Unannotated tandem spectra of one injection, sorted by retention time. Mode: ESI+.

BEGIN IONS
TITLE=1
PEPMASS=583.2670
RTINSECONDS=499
583.2680 999
189.0550 285
483.1805 262
481.1971 197
341.1721 130
281.1185 108
327.1601 102
265.0845 99
203.0708 98
131.0495 77
229.0867 74
307.1337 68
215.0721 61
482.2057 54
484.1856 53
133.0879 51
190.0580 48
159.0422 45
259.0957 39
89.0588 38
165.0921 34
177.1106 30
328.1671 29
267.1027 29
175.0356 28
187.0374 28
272.0927 27
301.2727 25
END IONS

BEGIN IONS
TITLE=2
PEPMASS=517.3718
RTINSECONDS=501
517.3710 999
259.0962 148
419.1858 52
324.1258 33
203.0716 23
340.1187 21
189.0564 20
260.0993 19
325.1326 15
266.1536 14
229.0488 13
205.0492 12
420.1826 12
227.0689 12
294.0796 12
121.0312 11
515.2729 11
329.1389 11
267.0589 10
341.1193 9
313.1368 9
202.1226 9
258.1796 9
342.2119 9
288.1338 9
210.0914 8
350.1071 8
181.0910 8
END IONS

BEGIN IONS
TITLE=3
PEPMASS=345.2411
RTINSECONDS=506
345.2422 999
343.2242 178
125.0573 76
243.1714 54
143.0730 27
259.0978 26
107.0864 24
289.0887 24
180.0760 23
293.1753 21
327.2316 20
343.1292 20
343.1632 20
249.1029 19
277.0539 18
200.9779 18
311.1928 18
163.1466 18
296.0878 16
130.9996 16
294.2096 16
149.1341 15
81.0321 15
228.1325 15
243.1056 15
142.0301 14
201.1664 14
176.0751 13
END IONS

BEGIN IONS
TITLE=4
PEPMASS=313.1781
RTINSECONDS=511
313.1801 999
189.0540 195
257.0789 193
229.0874 143
215.0316 120
215.0692 110
257.1205 77
201.0559 74
311.2525 67
133.1025 60
258.0898 60
272.1053 51
185.0901 49
187.1133 49
243.1061 49
187.0738 46
159.0407 45
141.0200 42
297.0934 42
259.1832 41
271.0964 41
81.0733 39
212.1063 38
173.0590 35
240.0749 34
127.0380 34
215.1127 33
295.1440 33
END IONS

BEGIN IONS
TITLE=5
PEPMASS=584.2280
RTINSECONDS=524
571.2584 999
272.0937 769
338.1403 525
541.2124 449
584.2275 355
313.1461 316
510.1535 287
531.2357 187
271.0949 178
257.0708 167
339.1387 164
308.0921 162
189.0554 160
501.1883 146
327.1605 139
537.2758 127
245.0852 124
306.0751 123
273.0954 117
328.1651 113
526.1859 113
259.1009 101
556.2463 95
215.0659 93
281.1211 91
523.2278 90
511.1523 87
572.2691 83
END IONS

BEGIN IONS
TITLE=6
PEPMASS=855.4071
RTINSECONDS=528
403.1887 999
475.2087 529
404.1912 216
476.2148 155
405.1971 40
477.2142 39
381.2072 30
595.4003 24
END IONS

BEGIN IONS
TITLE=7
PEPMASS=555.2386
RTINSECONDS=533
252.1749 999
499.1761 393
196.1117 314
250.1597 296
555.2413 235
379.1902 234
253.1780 234
325.1430 210
251.1625 198
286.0696 156
269.0816 134
500.1817 126
181.0878 106
396.2543 103
313.1437 74
380.1930 72
553.2324 72
245.0817 70
236.1421 66
184.1116 64
220.1137 57
168.0795 56
327.1555 56
258.0757 55
189.0523 53
535.3304 53
134.0607 52
301.2131 51
END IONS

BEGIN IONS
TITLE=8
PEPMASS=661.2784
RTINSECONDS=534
403.1884 999
404.1927 262
335.1187 89
281.0814 63
405.1927 60
589.3524 41
291.1007 33
222.1145 33
309.0951 33
341.2119 30
349.1439 30
335.1933 27
419.2230 27
476.2650 25
293.0722 25
313.1436 25
334.1169 25
633.4218 25
267.0224 24
535.3271 24
659.4883 23
215.0688 23
591.3660 22
173.0947 22
154.0849 21
123.0461 21
548.3394 20
END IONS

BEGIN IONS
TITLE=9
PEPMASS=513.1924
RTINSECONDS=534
513.1929 999
259.0442 265
411.1230 247
227.0691 205
245.0780 148
412.1298 84
259.0968 81
511.2523 78
251.0735 74
510.3283 73
510.2813 63
225.0543 62
85.0646 60
257.0816 55
226.0595 54
281.0762 54
180.0664 53
260.0449 50
285.1238 50
511.3245 49
219.1017 49
243.1034 48
313.1406 47
129.0901 46
335.1289 45
173.0960 40
169.1255 37
282.0820 35
END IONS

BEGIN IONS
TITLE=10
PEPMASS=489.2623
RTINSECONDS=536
487.2806 999
250.1603 968
489.2641 552
313.1441 480
148.9972 400
235.1369 203
234.1287 171
220.1125 159
259.0953 159
339.2902 153
257.0802 105
251.1635 101
314.1486 65
229.0856 57
272.0936 57
252.1756 56
181.0898 52
263.0453 49
375.1744 42
159.1191 38
168.0810 36
229.0523 35
221.1212 33
196.1113 32
431.2278 32
340.2916 29
193.0884 28
208.1128 28
END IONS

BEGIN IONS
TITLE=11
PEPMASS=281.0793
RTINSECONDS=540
281.0808 999
276.0803 131
141.0239 121
202.0495 115
259.0872 115
272.0749 110
83.0871 107
123.0831 102
217.0592 102
91.0409 100
143.0796 100
175.0650 100
123.0441 97
209.0817 97
268.1210 94
155.0782 92
167.9666 89
234.1270 87
257.0606 81
165.0748 79
173.1335 79
79.0583 73
154.9376 71
279.1962 68
125.0537 66
217.0845 63
279.2251 63
131.0493 55
END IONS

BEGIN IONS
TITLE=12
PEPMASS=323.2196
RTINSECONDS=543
323.2197 999
281.0783 89
241.0474 36
297.1094 32
239.0697 31
199.1693 29
271.0988 26
294.0760 21
282.0820 19
321.2380 16
255.0655 16
299.0860 15
270.0782 15
213.0516 14
253.0852 13
259.0979 13
203.1783 12
285.1093 12
119.0873 11
155.0831 11
183.0785 10
129.0690 8
243.0643 8
85.0649 8
130.0784 7
199.0765 7
224.0834 7
229.0517 7
END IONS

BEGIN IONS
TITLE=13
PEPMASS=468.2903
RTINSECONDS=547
252.1749 999
468.2919 575
196.1114 441
412.2267 433
339.2906 258
253.1791 201
340.2915 183
181.0903 162
229.0870 161
413.2321 143
308.1757 129
250.1602 125
197.1179 120
183.0437 97
313.1451 90
180.0790 86
450.2802 83
182.0941 79
318.2193 67
230.0888 57
127.0140 52
168.0804 52
134.0624 51
155.0125 51
338.1523 51
449.2697 49
184.1084 49
319.2260 47
END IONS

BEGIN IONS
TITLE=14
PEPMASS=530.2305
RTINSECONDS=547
530.2297 999
265.0867 742
250.1607 274
354.1353 262
181.0888 162
198.1263 161
528.3121 160
288.1323 143
266.0853 139
322.1053 118
188.0683 94
234.1265 91
485.2973 91
288.0940 86
231.1026 82
313.1396 80
248.1449 71
266.1241 71
443.2495 71
238.1629 65
250.1227 64
469.2593 64
460.2462 62
246.0837 61
337.1346 61
268.1777 60
286.1760 58
245.0768 56
END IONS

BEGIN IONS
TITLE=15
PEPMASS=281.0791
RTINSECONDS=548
281.0766 999
125.0234 79
229.0908 79
234.0969 71
209.0809 67
139.0072 57
196.1098 54
265.1564 54
266.1496 54
159.0369 53
220.9124 53
223.1984 50
154.0191 48
165.9849 48
235.2399 48
173.1566 47
222.1417 47
160.1157 45
207.0920 42
157.1150 41
179.1451 39
188.1528 39
210.1216 39
208.0894 36
248.1238 36
253.1863 33
279.1570 30
229.0447 29
END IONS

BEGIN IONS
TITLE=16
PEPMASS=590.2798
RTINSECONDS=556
411.3615 999
250.1596 713
316.2052 558
551.4718 511
488.1851 485
381.2092 383
332.1165 365
488.6897 338
341.1200 233
522.2255 226
552.4689 211
313.1400 162
487.4136 153
505.4201 149
350.1279 135
149.1296 134
235.1334 134
266.1534 133
412.3694 132
251.1649 129
317.2072 122
324.0829 122
329.2408 120
196.1122 115
86.0959 113
235.2042 111
522.7185 111
220.1079 107
END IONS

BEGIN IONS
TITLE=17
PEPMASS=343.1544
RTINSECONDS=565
301.1433 999
245.0826 746
287.0932 689
229.0475 630
217.0486 605
273.1118 514
259.0980 464
260.0960 426
341.2062 376
81.0308 345
285.1162 289
243.1735 257
199.0783 250
325.1411 246
188.0875 229
215.0695 229
257.0838 222
271.0998 215
243.0722 211
301.1027 211
195.0979 193
215.0302 193
211.0964 190
323.1808 179
299.1011 176
312.9578 176
315.1627 176
324.1580 165
END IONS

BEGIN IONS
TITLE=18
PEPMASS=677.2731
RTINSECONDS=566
196.1123 999
677.2764 782
121.0276 748
365.1371 734
335.1266 705
403.1870 513
181.0883 501
349.1411 398
214.1250 312
313.1402 286
266.1513 266
674.4002 240
336.1293 240
366.1404 240
107.0488 220
168.0805 187
248.1436 164
338.1078 155
236.1429 150
328.0837 137
238.1610 135
675.3989 129
198.1266 127
233.1291 121
182.0925 118
325.1520 116
404.1991 115
674.3464 110
END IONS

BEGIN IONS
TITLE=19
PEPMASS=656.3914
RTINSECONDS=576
302.1753 999
656.3965 963
284.1646 770
214.1232 642
233.0814 617
196.1103 446
275.0901 366
266.1525 234
306.1469 230
259.0988 229
181.0903 213
653.3052 212
285.1669 163
257.0795 157
653.3437 157
373.2327 152
234.0815 150
403.1849 142
654.3231 141
197.1168 140
215.1255 137
303.1818 130
327.1557 129
182.0980 128
166.0518 118
242.1160 117
184.1115 114
212.1047 106
END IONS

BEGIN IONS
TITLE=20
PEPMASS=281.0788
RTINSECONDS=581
281.0812 999
181.0945 97
111.1149 76
177.1602 67
194.9895 65
249.0776 64
149.1330 59
238.1567 56
176.0559 53
139.0066 50
247.0948 50
266.2640 50
196.1127 49
156.1362 42
128.1120 41
148.9564 41
243.0503 41
179.1044 39
253.0055 39
265.2562 33
267.0400 33
163.9884 32
208.0551 30
183.0803 29
198.1251 21
END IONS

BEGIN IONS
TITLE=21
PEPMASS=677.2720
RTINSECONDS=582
403.1883 999
677.2716 687
404.1902 270
349.1414 58
405.1965 36
313.1441 28
297.0706 27
402.1771 24
381.2094 22
675.3412 22
END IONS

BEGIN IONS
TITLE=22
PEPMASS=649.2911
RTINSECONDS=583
649.2897 999
340.1174 545
338.1011 449
420.1452 252
310.0703 206
310.1050 165
284.0544 163
339.1033 160
233.0809 147
266.1516 126
403.1873 114
390.0994 105
280.1712 101
324.0905 95
325.0918 89
181.0866 77
311.1130 70
196.1114 67
272.0537 65
254.1222 60
267.1174 55
647.2706 51
267.0585 50
218.0995 48
226.0850 48
405.1981 48
326.1016 47
603.2455 46
END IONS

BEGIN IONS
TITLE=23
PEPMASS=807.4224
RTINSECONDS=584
427.2247 999
403.1886 604
428.2277 304
404.1913 160
405.2439 57
429.2313 50
255.1010 41
189.0542 33
405.1918 26
END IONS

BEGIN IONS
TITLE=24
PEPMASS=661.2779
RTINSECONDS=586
403.1877 999
404.1930 307
658.4057 237
373.2357 140
659.4146 122
308.1645 105
281.0770 103
661.2783 77
198.1272 73
259.0976 66
374.2403 37
163.1480 30
405.1925 29
142.0644 27
309.1665 25
381.2074 24
255.1036 22
END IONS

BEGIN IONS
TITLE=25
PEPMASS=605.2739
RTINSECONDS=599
605.2755 999
338.1056 176
533.2550 143
349.1418 107
487.2503 81
310.1069 77
488.2515 64
473.2326 62
531.2398 59
534.2555 59
474.2365 51
589.2706 49
339.1070 47
345.2422 42
515.2425 39
340.1156 36
603.2408 36
381.2083 35
252.1734 32
444.1880 32
429.2121 29
250.1594 29
532.2439 29
444.2279 27
587.2511 26
603.2053 26
445.1963 25
415.1868 24
END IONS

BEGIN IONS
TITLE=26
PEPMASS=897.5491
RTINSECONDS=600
403.2826 999
517.2574 919
518.2598 301
404.2853 236
403.1900 84
519.2653 48
405.2909 47
415.1891 38
514.2355 37
404.1905 22
515.2356 21
517.1822 21
END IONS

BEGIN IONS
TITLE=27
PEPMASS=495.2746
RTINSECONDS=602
393.2026 999
187.1486 800
250.1587 781
242.1142 747
159.1160 718
349.2144 602
133.0993 572
185.1327 568
119.0852 485
252.1758 485
175.0802 412
293.1551 412
347.2040 407
375.2027 403
493.2903 403
223.1494 393
155.0803 378
161.0595 369
251.1409 369
95.0503 364
115.0758 364
116.0698 364
222.1281 359
164.0835 354
251.1686 354
145.1044 344
219.0668 339
348.2142 335
END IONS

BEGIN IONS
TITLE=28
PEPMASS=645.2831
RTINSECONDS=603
645.2845 999
265.0841 519
577.2246 166
338.1010 103
266.0865 93
366.1092 86
334.1173 77
576.2133 76
403.1868 60
310.1123 51
533.1677 44
578.2139 37
291.0569 35
521.1500 35
335.1287 34
181.0913 31
292.0722 30
520.4061 30
522.1689 30
257.0797 29
381.2132 29
643.3116 28
578.1806 26
268.0623 26
267.0877 25
561.1890 25
608.1901 24
109.1009 24
END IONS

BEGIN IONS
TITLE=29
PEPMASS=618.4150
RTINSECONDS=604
266.1554 999
196.1121 518
181.0882 353
168.0810 241
238.1596 231
248.1454 212
226.1260 187
180.0806 183
313.1445 154
267.1573 147
236.1438 143
257.0795 130
375.2504 111
218.1000 91
615.2455 88
354.1317 84
326.1337 80
169.0867 76
233.1232 71
184.1109 69
208.1103 68
286.0731 67
167.0700 66
232.1100 66
219.1044 62
210.0911 59
194.0961 56
121.0294 55
END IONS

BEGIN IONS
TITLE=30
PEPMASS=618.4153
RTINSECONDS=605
266.1547 999
354.1337 857
196.1125 537
326.1365 525
181.0891 501
605.3002 365
252.1723 213
238.1566 206
267.1581 192
248.1406 177
313.1485 175
615.2437 155
168.0827 140
180.0840 122
257.0787 120
194.0987 113
271.0929 110
300.0846 107
270.0790 105
616.3195 105
314.1515 103
356.1512 99
121.0261 98
226.1283 96
283.0826 95
197.1199 91
182.0961 89
487.1447 84
END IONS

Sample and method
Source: Citrus sinensis
Acquired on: maXis 4G
Study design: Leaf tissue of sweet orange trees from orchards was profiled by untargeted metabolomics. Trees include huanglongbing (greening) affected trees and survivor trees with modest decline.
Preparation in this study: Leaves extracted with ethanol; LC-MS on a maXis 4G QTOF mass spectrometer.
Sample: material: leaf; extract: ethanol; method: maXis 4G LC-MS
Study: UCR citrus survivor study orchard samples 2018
